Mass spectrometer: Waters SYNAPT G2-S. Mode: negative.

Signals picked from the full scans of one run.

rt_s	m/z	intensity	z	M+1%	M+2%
231	553.060	1.8e3	-	-	-
231	411.069	1.4e3	-	-	-
231	621.047	1.4e3	-	-	-
231	130.087	1.2e3	-	-	-
231	197.129	1.1e3	-	-	-
231	479.056	1.1e3	-	-	-
231	223.109	9.9e2	-	-	-
231	313.049	8.7e2	-	-	-
231	653.199	7.6e2	-	-	-
231	689.035	7.3e2	1	39	-
231	215.140	7.3e2	-	-	-
231	586.217	7.2e2	-	-	-
231	721.185	7.0e2	-	-	-
231	339.070	6.1e2	-	-	-
231	237.122	5.9e2	-	-	-
231	423.051	5.6e2	-	-	-
233	362.208	8.8e2	-	-	-
233	350.136	6.1e2	-	-	-
233	372.117	5.4e2	-	-	-
234	252.087	4.8e3	1	11	-
234	239.997	1.8e3	-	-	-
234	288.052	1.6e3	-	-	-
234	320.076	9.6e2	-	-	-
234	279.080	7.4e2	-	-	-
234	273.006	6.1e2	-	-	-
235	415.230	3.6e3	1	24	-
235	160.040	1.8e3	-	-	-
235	505.199	7.9e2	-	-	-
235	407.201	7.5e2	-	-	-
235	437.213	5.7e2	-	-	-
236	455.096	8.6e2	-	-	-
236	659.280	7.0e2	-	-	-
237	245.012	1.8e3	1	22	-
237	266.994	1.4e3	-	-	-
237	226.070	5.5e2	-	-	-
238	344.042	2.1e3	1	15	-
238	158.082	1.1e3	-	-	-
238	266.993	7.9e2	-	-	-
238	583.271	7.6e2	-	-	-
240	272.015	2.4e3	-	-	-
